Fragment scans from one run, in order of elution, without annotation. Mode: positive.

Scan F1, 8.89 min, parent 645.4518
144.0719 <6>
173.1516 <6>
261.2170 <6>
283.2766 <7>
307.1147 <6>
309.2682 <6>
611.4238 <100>
611.9258 <56>
612.4320 <23>
612.9285 <7>
637.4695 <8>
642.4778 <15>
642.9777 <19>
645.4578 <14>

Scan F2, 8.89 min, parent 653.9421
147.0510 <13>
321.9939 <10>
337.1039 <17>
339.2891 <38>
357.3018 <14>
365.2886 <10>
389.2512 <10>
411.2951 <10>
603.5405 <17>
611.4240 <100>
611.9261 <64>
612.4303 <30>
612.9273 <14>
620.9301 <11>

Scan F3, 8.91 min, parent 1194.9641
97.0623 <35>
115.1110 <37>
117.0915 <100>
157.1295 <48>
175.1353 <44>
217.1736 <41>
233.2013 <41>
247.8958 <46>
349.2438 <35>
470.7225 <35>
484.8853 <35>
610.9025 <50>
932.2811 <37>
1025.7465 <39>

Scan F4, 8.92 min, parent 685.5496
115.0729 <31>
157.1213 <33>
291.2179 <28>
611.4211 <100>
611.9342 <46>
612.4255 <46>
619.4189 <29>
640.4001 <23>
681.5070 <20>
681.9195 <28>
681.9885 <22>
682.3987 <30>
682.5270 <26>
683.4899 <25>

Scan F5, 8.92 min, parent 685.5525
215.1649 <47>
328.7553 <32>
611.4236 <42>
611.9233 <100>
612.4287 <80>
645.4207 <44>
676.9982 <74>
677.5021 <83>
678.0010 <62>
678.9590 <48>
682.9749 <67>
683.4885 <94>
683.8845 <36>
683.9733 <35>

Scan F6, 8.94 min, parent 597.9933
115.1114 <43>
117.0908 <25>
173.1535 <100>
174.1568 <17>
214.1546 <18>
231.1954 <41>
233.1743 <25>
241.1996 <13>
269.7194 <41>
270.2213 <16>
272.1964 <17>
289.2377 <16>
298.7412 <28>
327.7617 <17>

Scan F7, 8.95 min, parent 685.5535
117.0932 <31>
157.1221 <36>
184.1346 <26>
206.1451 <27>
603.4496 <25>
611.4243 <66>
611.9269 <100>
612.4175 <56>
612.9267 <23>
677.0049 <27>
677.4962 <30>
682.9848 <56>
683.4791 <27>
683.9736 <24>

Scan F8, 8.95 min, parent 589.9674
115.1118 <49>
117.0901 <38>
173.1541 <100>
175.1334 <45>
176.1331 <10>
231.1967 <26>
232.1929 <14>
233.1732 <57>
289.2383 <12>
291.2159 <22>
349.2543 <24>
407.2986 <11>
465.3417 <11>
588.0884 <12>

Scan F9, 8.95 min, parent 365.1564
112.0830 <87>
114.1255 <100>
129.9890 <96>
161.9303 <87>
214.9666 <87>

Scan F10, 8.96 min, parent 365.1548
190.9282 <100>
243.0964 <77>
285.9699 <85>
336.8818 <85>
349.1689 <85>
363.3455 <77>

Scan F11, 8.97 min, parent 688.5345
117.0905 <12>
157.1233 <12>
208.9107 <9>
369.2548 <8>
528.3487 <10>
676.9941 <9>
678.0109 <8>
679.4146 <9>
679.9849 <15>
685.4270 <8>
685.5170 <100>
686.0188 <76>
686.5214 <63>
687.0140 <30>

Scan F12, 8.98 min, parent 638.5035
115.1119 <7>
117.0905 <6>
173.1533 <12>
231.1948 <8>
313.2003 <6>
626.9728 <20>
627.4805 <18>
627.9786 <12>
629.4445 <6>
635.4914 <89>
635.7996 <7>
635.9922 <100>
636.4937 <38>
636.9960 <20>

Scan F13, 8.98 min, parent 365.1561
149.0372 <88>
158.9615 <83>
169.1877 <79>
179.0934 <79>
193.9291 <83>
195.1159 <79>
210.9546 <79>
212.2329 <100>
228.9550 <79>
243.0973 <54>
243.8461 <83>

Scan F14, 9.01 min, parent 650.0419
115.1133 <41>
117.0872 <41>
227.2042 <68>
255.2330 <43>
306.7279 <46>
337.1061 <100>
339.7414 <54>
365.1499 <63>
626.4090 <61>
641.4861 <59>
646.4664 <55>
646.9573 <77>
647.4433 <55>
648.4337 <68>

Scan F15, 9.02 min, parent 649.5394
115.1113 <42>
117.0912 <41>
158.0277 <27>
231.1945 <43>
232.1940 <27>
241.1955 <29>
337.1068 <53>
637.9260 <38>
643.8602 <31>
645.9590 <34>
646.4545 <91>
646.9562 <100>
647.3682 <28>
647.4556 <70>

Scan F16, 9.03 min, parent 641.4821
115.1124 <4>
117.0897 <4>
173.1548 <6>
214.1548 <4>
272.1997 <3>
301.2178 <3>
429.2824 <3>
629.4520 <6>
629.9549 <9>
637.9683 <78>
638.4702 <100>
638.9711 <48>
639.4717 <17>
639.9741 <5>

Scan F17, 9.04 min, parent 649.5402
115.1117 <21>
117.0930 <14>
173.1528 <27>
174.1551 <23>
312.7535 <15>
337.1090 <15>
611.4183 <15>
640.9908 <44>
641.4931 <24>
642.4908 <18>
645.9556 <72>
646.4556 <100>
646.9553 <59>
647.4467 <49>

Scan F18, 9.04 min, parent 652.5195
115.1113 <5>
117.0895 <4>
173.1528 <4>
231.1967 <5>
337.1070 <8>
626.9728 <5>
640.9862 <12>
641.4924 <6>
648.9304 <6>
649.4362 <5>
649.5063 <100>
650.0067 <99>
650.5090 <45>
651.0084 <17>

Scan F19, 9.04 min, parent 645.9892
101.0992 <41>
115.1105 <100>
173.1544 <82>
231.1965 <54>
232.1912 <39>
284.8148 <38>
626.9687 <40>
627.4821 <33>
637.4386 <53>
637.9354 <47>
640.9901 <74>
642.4658 <53>
642.7363 <32>
642.9526 <63>

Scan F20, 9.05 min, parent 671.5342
192.9446 <9>
196.1029 <8>
228.1974 <9>
249.1524 <9>
269.7236 <9>
276.7098 <8>
298.7444 <8>
541.7823 <10>
608.7369 <9>
640.4468 <100>
640.9448 <30>
641.4461 <20>
651.9274 <9>
669.4200 <12>

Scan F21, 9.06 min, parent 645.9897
115.1136 <24>
117.0901 <41>
173.1510 <63>
175.1337 <21>
233.1737 <25>
271.1265 <20>
626.9698 <38>
627.4760 <28>
637.4374 <34>
640.9937 <54>
641.4906 <54>
641.9470 <30>
642.4518 <100>
642.9609 <52>

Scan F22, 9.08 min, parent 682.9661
267.2698 <14>
291.8768 <10>
327.7593 <10>
365.1317 <21>
591.8626 <10>
625.2695 <10>
626.9759 <10>
640.4442 <100>
640.9416 <60>
641.4457 <12>
649.4564 <13>
657.9280 <13>
680.6895 <10>
680.9962 <15>

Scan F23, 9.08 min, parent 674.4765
114.1022 <8>
231.1930 <14>
249.2054 <8>
272.1872 <8>
296.2372 <8>
365.1396 <9>
588.4576 <9>
640.4437 <86>
640.9413 <100>
641.4492 <29>
641.9498 <11>
642.4631 <10>
671.4996 <15>
671.9988 <15>

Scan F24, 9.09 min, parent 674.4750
148.9640 <8>
365.1385 <9>
591.5963 <9>
633.4990 <9>
640.4440 <100>
640.9447 <95>
641.4485 <34>
641.9623 <17>
654.9327 <20>
665.4571 <9>
671.4997 <21>
671.9996 <27>
672.5006 <15>
674.4825 <16>

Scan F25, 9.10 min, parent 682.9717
257.0591 <6>
326.3066 <7>
427.2170 <7>
626.9457 <6>
626.9905 <7>
630.4551 <6>
640.4468 <100>
640.9457 <46>
641.4537 <20>
648.4243 <9>
657.4351 <10>
659.4298 <7>
679.9406 <7>
680.5140 <7>

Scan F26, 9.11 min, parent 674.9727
115.1110 <10>
153.0488 <7>
218.9227 <6>
427.3157 <6>
626.9883 <10>
629.4672 <6>
639.4427 <7>
640.4427 <100>
640.9427 <64>
641.3798 <7>
641.4491 <27>
641.9520 <10>
671.9897 <11>
673.4047 <6>

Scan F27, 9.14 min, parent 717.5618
117.0895 <25>
157.1224 <12>
260.9339 <11>
543.3511 <14>
552.6500 <12>
637.9603 <26>
638.4678 <18>
640.4428 <52>
640.9445 <25>
707.5297 <17>
714.5344 <94>
715.0314 <100>
715.5355 <49>
716.0406 <23>

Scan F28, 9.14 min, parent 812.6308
117.0882 <8>
157.1266 <9>
173.1543 <34>
174.1574 <10>
233.9055 <8>
371.2590 <9>
640.4456 <37>
640.9515 <24>
641.9410 <9>
801.1058 <11>
809.6138 <87>
810.1198 <100>
810.6148 <52>
811.1203 <20>

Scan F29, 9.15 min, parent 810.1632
115.1101 <34>
117.0884 <51>
173.1561 <100>
231.1958 <25>
549.8966 <22>
632.6396 <27>
640.4481 <97>
640.9490 <46>
641.4638 <38>
725.4133 <28>
801.0930 <38>
802.0917 <23>
807.9533 <35>
808.3832 <26>

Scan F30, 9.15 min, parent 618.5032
115.1116 <42>
117.0902 <23>
173.1534 <100>
174.1577 <16>
175.1332 <24>
231.1955 <43>
233.1729 <41>
234.1814 <16>
289.2343 <17>
291.2143 <27>
347.2755 <14>
349.2571 <15>
407.2957 <17>
523.3909 <19>

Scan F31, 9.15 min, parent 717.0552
157.1231 <24>
175.1334 <12>
290.7234 <10>
300.7097 <11>
407.3272 <11>
637.9556 <13>
640.4431 <20>
641.4481 <13>
641.9498 <12>
707.0392 <11>
714.4767 <14>
714.5357 <100>
715.0389 <96>
715.5336 <39>

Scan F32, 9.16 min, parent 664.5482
173.1557 <49>
282.2847 <47>
358.2738 <44>
385.3719 <45>
409.7986 <49>
626.9738 <58>
627.4798 <58>
627.9646 <84>
640.4471 <62>
656.4971 <100>
661.4641 <65>
662.1652 <45>
662.5092 <45>
662.8550 <47>

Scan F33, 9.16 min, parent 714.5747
115.0765 <69>
117.0921 <49>
157.1200 <42>
365.1417 <52>
444.3286 <39>
489.3017 <39>
640.4459 <85>
640.9393 <87>
641.4506 <100>
710.5088 <40>
712.0034 <49>
712.5029 <54>
712.5646 <46>
713.0135 <87>

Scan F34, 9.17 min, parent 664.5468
101.0951 <38>
115.1112 <99>
117.0914 <46>
173.1562 <74>
231.1954 <66>
233.1751 <83>
330.2516 <34>
442.6664 <29>
655.9973 <100>
656.4976 <62>
656.9966 <54>
658.9800 <31>
661.4630 <38>
662.4822 <55>

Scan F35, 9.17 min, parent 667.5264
115.1121 <9>
173.1537 <18>
233.1717 <25>
243.1757 <8>
269.7199 <9>
298.7399 <9>
655.9941 <19>
656.4994 <22>
657.0091 <8>
657.5015 <9>
664.5088 <87>
665.0150 <100>
665.5128 <37>
666.0111 <17>

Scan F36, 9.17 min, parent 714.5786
216.1695 <47>
261.1527 <33>
381.9467 <34>
613.4597 <32>
637.9715 <52>
640.4535 <33>
710.7155 <33>
711.0317 <45>
711.5425 <34>
711.9138 <33>
712.4249 <38>
712.4672 <36>
712.5192 <100>
712.8955 <36>

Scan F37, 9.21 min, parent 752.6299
196.1358 <8>
227.1996 <100>
228.2055 <21>
265.2484 <7>
275.2162 <8>
289.2411 <7>
323.2895 <7>
328.2667 <8>
337.1091 <8>
602.0873 <7>
639.4223 <8>
669.9667 <10>
708.7384 <8>
748.7949 <8>

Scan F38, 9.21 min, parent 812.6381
115.1122 <16>
116.1136 <5>
117.0896 <7>
173.1540 <23>
175.1328 <5>
185.1336 <4>
231.1965 <9>
289.2350 <4>
369.2581 <4>
613.4830 <4>
809.6111 <71>
810.1155 <100>
810.6154 <43>
811.1146 <14>

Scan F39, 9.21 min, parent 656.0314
115.1119 <37>
117.0885 <43>
173.1528 <100>
231.1947 <61>
233.1755 <34>
269.7167 <52>
291.2112 <59>
298.7429 <44>
299.2410 <33>
327.7613 <41>
388.2840 <39>
414.8142 <44>
652.4851 <75>
653.4645 <33>

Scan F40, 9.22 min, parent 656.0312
115.1112 <46>
117.0886 <51>
157.1214 <23>
173.1520 <100>
174.1589 <40>
231.1957 <92>
233.1746 <38>
269.7180 <41>
291.2134 <28>
298.7379 <51>
299.2418 <23>
299.7449 <32>
327.7616 <53>
330.2430 <32>

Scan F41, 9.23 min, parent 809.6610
115.1109 <80>
116.1134 <26>
117.0896 <100>
173.1526 <86>
174.1576 <22>
175.1358 <32>
231.1918 <44>
233.1741 <28>
365.1342 <15>
369.2601 <26>
801.6052 <21>
802.5911 <19>
802.9636 <17>
807.5327 <28>

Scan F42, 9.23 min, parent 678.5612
115.1115 <39>
173.1542 <33>
298.7435 <16>
337.1074 <32>
347.2782 <23>
365.1365 <71>
510.4235 <17>
670.0021 <36>
670.5112 <38>
674.9727 <25>
675.4746 <62>
675.9749 <100>
676.4312 <17>
676.4872 <35>

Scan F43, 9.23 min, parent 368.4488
335.2372 <39>
366.1376 <100>

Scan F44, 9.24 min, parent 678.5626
115.1120 <50>
173.1518 <39>
233.1750 <36>
337.1036 <33>
365.1390 <53>
640.9417 <30>
655.9938 <37>
670.0134 <57>
670.5242 <39>
674.9781 <55>
675.4833 <100>
675.9783 <77>
676.4739 <42>
676.9800 <29>

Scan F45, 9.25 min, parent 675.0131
115.1104 <28>
173.1532 <40>
233.1799 <31>
289.2452 <31>
365.1352 <40>
655.9943 <34>
667.4457 <25>
667.4954 <28>
670.0081 <34>
670.5056 <31>
671.4670 <100>
672.4767 <23>
672.5167 <41>
673.4940 <27>

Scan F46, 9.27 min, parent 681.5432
115.1114 <7>
117.0911 <3>
173.1534 <11>
175.1316 <4>
365.1368 <4>
656.4952 <3>
670.5115 <7>
671.5203 <3>
677.9579 <10>
678.4592 <5>
678.5268 <81>
679.0291 <100>
679.5272 <49>
680.0269 <12>

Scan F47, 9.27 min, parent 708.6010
165.1645 <10>
191.0024 <11>
227.2010 <100>
228.1997 <25>
301.2096 <10>
304.9789 <9>
365.1356 <17>
366.1324 <11>
669.4681 <28>
669.9697 <26>
670.4708 <15>
670.9724 <14>
684.9393 <9>
705.9843 <14>

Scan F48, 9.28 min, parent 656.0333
115.1114 <47>
117.0914 <25>
173.1537 <100>
175.1333 <16>
231.1963 <52>
233.1748 <24>
269.7187 <43>
272.1975 <19>
289.2373 <22>
298.7406 <38>
299.2421 <14>
301.2196 <14>
327.7628 <30>
356.7826 <19>

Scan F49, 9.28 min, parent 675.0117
115.1117 <53>
117.0900 <36>
173.1540 <100>
231.1960 <26>
365.1368 <20>
655.9963 <20>
666.4619 <51>
666.9660 <19>
670.0176 <44>
670.5123 <38>
670.9713 <83>
671.0241 <34>
671.4714 <98>
671.9754 <54>

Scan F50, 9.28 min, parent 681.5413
115.1126 <4>
117.0910 <5>
173.1535 <6>
175.1331 <3>
656.0009 <2>
670.0178 <7>
670.5153 <6>
677.9536 <6>
678.4584 <9>
678.5281 <100>
678.9599 <4>
679.0297 <95>
679.5305 <54>
680.0325 <18>

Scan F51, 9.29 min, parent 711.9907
205.1077 <10>
215.1420 <11>
227.2019 <22>
443.8429 <9>
611.4280 <11>
669.4661 <100>
669.7662 <9>
669.9653 <49>
670.4724 <16>
670.9819 <10>
678.9333 <9>
708.5587 <12>
709.5614 <15>
709.7781 <11>

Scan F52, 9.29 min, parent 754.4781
137.1089 <7>
228.2026 <6>
330.2193 <6>
661.4905 <7>
669.1108 <6>
669.2394 <11>
669.4677 <100>
669.9670 <73>
670.4765 <39>
670.9717 <25>
671.4786 <8>
750.9270 <6>
751.9067 <7>
752.8926 <6>

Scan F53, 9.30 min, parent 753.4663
99.0824 <7>
338.2302 <6>
588.3963 <7>
600.4416 <6>
669.4667 <100>
669.9662 <88>
670.4665 <52>
670.9672 <8>
693.0872 <7>
746.8566 <6>
750.1147 <8>
750.5909 <10>
750.8608 <6>
751.5477 <11>

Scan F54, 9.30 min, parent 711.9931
107.9648 <11>
201.0366 <9>
227.1965 <12>
269.7203 <10>
283.2613 <9>
669.4697 <100>
669.9654 <78>
670.4651 <16>
670.9857 <17>
677.9603 <15>
678.4677 <15>
695.4865 <9>
709.0051 <9>
709.5261 <10>

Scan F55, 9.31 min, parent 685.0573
173.1570 <6>
231.1927 <3>
233.1724 <4>
282.2831 <4>
655.9990 <4>
658.9855 <4>
680.7170 <4>
681.0075 <18>
681.5063 <100>
682.0081 <53>
682.5112 <19>
683.0095 <9>
683.1780 <4>
683.5212 <8>

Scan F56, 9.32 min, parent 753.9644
187.1017 <7>
233.1798 <7>
294.9422 <7>
669.3215 <7>
669.4651 <96>
669.9683 <100>
670.4711 <31>
670.9776 <28>
671.4765 <23>
677.4573 <10>
749.8363 <8>
751.5654 <13>
751.8882 <8>
752.0210 <10>

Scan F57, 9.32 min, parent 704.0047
115.0728 <7>
117.0922 <6>
327.7526 <6>
365.1394 <6>
532.8570 <6>
669.4653 <100>
669.9688 <49>
670.4666 <37>
671.5093 <7>
683.9536 <8>
684.9479 <8>
700.5187 <7>
701.0289 <15>
701.5519 <9>

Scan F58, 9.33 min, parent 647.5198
115.1116 <27>
117.0917 <30>
173.1526 <100>
174.1555 <14>
175.1333 <48>
231.1949 <67>
232.1952 <11>
233.1747 <41>
234.1783 <11>
261.2036 <18>
291.2148 <22>
349.2591 <23>
407.2992 <14>
523.3838 <14>

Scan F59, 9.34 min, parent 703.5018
115.1132 <17>
180.0549 <12>
260.1414 <10>
365.1335 <39>
442.9673 <10>
537.7629 <10>
592.8257 <11>
657.5020 <11>
669.4643 <95>
669.9710 <100>
670.4690 <33>
683.9556 <14>
700.5248 <23>
701.0344 <12>

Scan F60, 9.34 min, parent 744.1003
157.1212 <25>
661.4896 <17>
664.5157 <32>
666.9869 <25>
667.4955 <24>
669.4676 <75>
669.9678 <100>
670.4617 <36>
670.7257 <17>
677.4605 <19>
689.0665 <19>
698.8920 <17>
741.4277 <18>
741.5242 <22>

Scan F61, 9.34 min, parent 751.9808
173.1555 <11>
243.1756 <8>
327.7558 <8>
666.9560 <7>
666.9995 <11>
667.4849 <14>
669.4651 <82>
669.9697 <100>
670.4702 <30>
670.9649 <8>
677.9329 <11>
748.5220 <11>
749.4326 <9>
750.2507 <12>

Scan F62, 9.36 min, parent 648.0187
115.1108 <33>
117.0907 <21>
173.1520 <100>
175.1319 <27>
231.1949 <57>
233.1750 <28>
289.2370 <25>
290.2235 <13>
291.2142 <19>
365.2863 <14>
407.2986 <21>
465.3488 <17>
644.5073 <16>
646.4705 <12>

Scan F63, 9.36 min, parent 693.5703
144.0741 <68>
159.1367 <59>
173.1540 <77>
231.1951 <100>
243.9431 <73>
354.8533 <57>
383.7785 <52>
524.6849 <55>
669.4521 <52>
685.0182 <91>
685.5187 <64>
686.0192 <75>
688.5235 <59>
691.8088 <59>

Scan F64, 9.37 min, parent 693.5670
91.0508 <38>
115.1122 <73>
117.0907 <50>
173.1528 <100>
231.1954 <47>
232.1999 <40>
269.7098 <40>
656.4905 <67>
671.4722 <47>
685.0154 <60>
686.5300 <42>
690.4819 <42>
691.2964 <40>
691.5185 <57>

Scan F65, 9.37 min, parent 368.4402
134.0206 <27>
197.9744 <28>
284.8101 <22>
297.1687 <26>
335.2123 <26>
366.1354 <100>

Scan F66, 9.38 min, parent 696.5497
115.0748 <10>
173.1534 <25>
298.7392 <13>
427.3076 <9>
669.4671 <16>
669.9584 <13>
685.0276 <10>
685.4386 <10>
685.5197 <15>
693.1920 <10>
693.5322 <100>
694.0327 <100>
694.5333 <66>
695.0435 <35>

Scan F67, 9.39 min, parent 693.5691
115.1105 <59>
117.0914 <86>
173.1536 <100>
175.1558 <33>
231.1959 <34>
233.1733 <29>
269.7195 <34>
272.6975 <38>
482.3728 <36>
685.0139 <45>
685.5179 <44>
686.0306 <37>
687.4898 <47>
691.4399 <29>

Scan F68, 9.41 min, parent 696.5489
115.1103 <7>
117.0923 <4>
173.1533 <9>
175.1330 <4>
231.1950 <4>
233.1747 <5>
269.7157 <3>
685.0194 <6>
685.5200 <7>
686.0189 <4>
693.5317 <98>
694.0341 <100>
694.5345 <47>
695.0331 <20>

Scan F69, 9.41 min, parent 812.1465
117.0909 <8>
145.1189 <3>
173.1529 <16>
174.1594 <5>
175.1323 <6>
231.1958 <7>
233.1736 <9>
251.1875 <4>
289.2383 <4>
347.2807 <3>
809.6154 <97>
810.1172 <100>
810.3995 <3>
810.6207 <50>

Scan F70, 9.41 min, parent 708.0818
115.1126 <84>
135.0030 <37>
219.2113 <36>
284.8095 <44>
323.2935 <36>
365.1365 <100>
514.2722 <39>
539.7242 <46>
551.3192 <41>
669.4576 <37>
699.5304 <61>
700.0399 <69>
704.9962 <44>
705.4730 <46>

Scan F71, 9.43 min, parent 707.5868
117.0928 <26>
283.2626 <48>
321.2808 <26>
341.7896 <26>
365.1374 <60>
669.6918 <26>
677.4445 <26>
695.4784 <45>
699.0493 <25>
704.0051 <100>
704.5051 <99>
704.6141 <27>
704.8333 <45>
704.9952 <93>

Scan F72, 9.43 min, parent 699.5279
115.1118 <2>
173.1537 <5>
272.1934 <3>
289.2350 <2>
311.2238 <2>
687.5015 <3>
687.9985 <3>
688.5030 <2>
695.5297 <2>
696.0094 <78>
696.5115 <100>
697.0139 <51>
697.5147 <20>
698.0134 <5>

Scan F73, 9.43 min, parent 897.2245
115.1108 <70>
116.1138 <71>
117.0904 <71>
173.1498 <95>
214.1544 <43>
215.1361 <41>
231.1972 <57>
232.2093 <41>
233.1757 <100>
332.9742 <41>
371.2436 <54>
450.2406 <45>
698.9767 <54>
715.7439 <41>

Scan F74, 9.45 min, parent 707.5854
115.1111 <15>
117.0920 <15>
159.1370 <12>
173.1540 <12>
174.1604 <13>
231.1945 <11>
233.1761 <20>
365.1331 <23>
607.3828 <10>
669.9778 <11>
703.9896 <38>
704.4999 <100>
704.9958 <30>
705.4977 <23>

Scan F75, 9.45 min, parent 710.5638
115.1126 <5>
173.1549 <8>
365.1398 <5>
366.1464 <6>
685.0076 <8>
699.5430 <4>
706.9745 <11>
707.4724 <9>
707.5479 <86>
707.9200 <6>
707.9777 <6>
708.0499 <100>
708.5521 <46>
709.0503 <21>

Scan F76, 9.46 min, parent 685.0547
115.1115 <28>
117.0905 <14>
173.1526 <100>
231.1965 <40>
233.1747 <30>
269.7174 <24>
272.1976 <16>
289.2360 <25>
291.2202 <18>
298.7399 <27>
327.7617 <17>
328.2621 <17>
347.2767 <15>
356.7833 <18>

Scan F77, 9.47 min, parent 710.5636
173.1524 <11>
365.1356 <7>
685.5217 <5>
699.0398 <6>
699.5310 <6>
706.4838 <6>
706.9767 <7>
707.4754 <8>
707.5463 <79>
707.9802 <5>
708.0479 <100>
708.1856 <5>
708.5484 <48>
709.0502 <22>

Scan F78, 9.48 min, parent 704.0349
115.1108 <49>
117.0923 <84>
173.1523 <69>
231.1944 <25>
365.1357 <42>
669.4643 <29>
699.0406 <20>
699.5196 <30>
699.9922 <100>
700.4916 <67>
700.9921 <64>
701.0488 <23>
701.5229 <22>
701.7181 <22>

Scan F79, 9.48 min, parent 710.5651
115.1103 <5>
117.0907 <5>
173.1521 <7>
175.1318 <4>
699.5322 <4>
706.4674 <5>
706.9717 <6>
707.4739 <6>
707.5462 <100>
707.9802 <5>
708.0486 <92>
708.4683 <4>
708.5508 <36>
709.0517 <13>

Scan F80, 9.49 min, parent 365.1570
93.0652 <56>
129.9868 <97>
158.9587 <53>
226.9537 <36>
252.8751 <100>
283.1557 <56>

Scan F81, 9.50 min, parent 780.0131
696.0093 <32>
696.5143 <29>
696.6921 <7>
697.0201 <9>
697.5158 <13>
698.4855 <100>
698.9847 <79>
699.4863 <32>
699.9958 <19>
700.4847 <9>
776.5706 <10>
776.6530 <7>
777.5312 <14>
778.0498 <13>

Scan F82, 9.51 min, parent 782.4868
448.7863 <4>
450.8778 <4>
698.2673 <5>
698.4880 <100>
698.9877 <85>
699.4894 <31>
699.9987 <8>
700.4903 <7>
709.4706 <7>
732.4460 <5>
777.2209 <4>
780.5995 <6>
780.7703 <5>
782.4830 <5>

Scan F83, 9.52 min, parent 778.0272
173.1524 <12>
307.2664 <11>
693.5386 <14>
694.0355 <21>
694.5352 <10>
696.0074 <30>
696.5065 <37>
698.4872 <100>
698.9902 <93>
699.4904 <62>
699.9871 <13>
740.9803 <10>
775.0566 <16>
775.5500 <22>

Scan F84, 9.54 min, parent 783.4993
133.0925 <7>
240.0636 <8>
639.4584 <7>
697.8622 <8>
698.4860 <100>
698.9907 <98>
699.4896 <56>
699.9975 <17>
700.4983 <10>
701.5277 <7>
706.9779 <13>
772.0796 <8>
780.5885 <8>
781.6081 <11>

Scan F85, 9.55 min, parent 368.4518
131.0249 <24>
174.1287 <30>
184.8845 <23>
216.1929 <24>
284.8219 <24>
366.1360 <100>

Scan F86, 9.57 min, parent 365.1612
133.0857 <57>
134.0899 <100>
142.9335 <43>
151.0974 <48>
158.9627 <50>
243.0917 <34>
281.8763 <48>

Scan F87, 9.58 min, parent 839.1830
115.1125 <100>
173.1524 <59>
174.1577 <59>
208.8057 <56>
227.1923 <56>
231.1985 <56>
361.1434 <68>
408.3591 <59>
485.1211 <56>
525.3553 <66>
675.5441 <59>
698.4955 <83>
710.9859 <56>
836.9688 <68>

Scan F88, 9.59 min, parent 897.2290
115.1113 <100>
117.0910 <43>
173.1529 <100>
231.2019 <40>
233.1755 <55>
269.7195 <52>
272.2030 <49>
298.7411 <90>
301.2155 <44>
327.7693 <54>
347.2807 <56>
698.4878 <55>
698.9951 <38>
889.1656 <39>

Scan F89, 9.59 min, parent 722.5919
115.1123 <100>
173.1520 <68>
174.1526 <52>
193.1574 <46>
232.1956 <46>
255.2303 <46>
273.1990 <56>
383.0436 <52>
415.3315 <62>
445.7930 <50>
714.0413 <92>
714.5453 <84>
716.4415 <54>
716.4977 <50>

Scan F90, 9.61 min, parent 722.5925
115.1095 <31>
117.0913 <78>
173.1543 <100>
175.1331 <32>
231.1959 <19>
233.1737 <50>
269.7117 <30>
291.2169 <28>
327.7627 <28>
371.2388 <25>
503.3635 <25>
714.0443 <31>
714.5362 <43>
719.5273 <20>

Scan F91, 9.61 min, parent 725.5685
115.1121 <18>
117.0912 <12>
173.1538 <12>
174.1579 <7>
175.1349 <5>
231.1920 <6>
313.1969 <7>
714.0411 <11>
717.0225 <6>
722.5544 <89>
723.0569 <100>
723.5551 <33>
723.8083 <6>
724.0575 <10>

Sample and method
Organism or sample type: Homo sapiens
Acquired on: maXis
Preparation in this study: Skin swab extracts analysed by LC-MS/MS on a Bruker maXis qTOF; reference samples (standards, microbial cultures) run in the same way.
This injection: material: skin swab
Project: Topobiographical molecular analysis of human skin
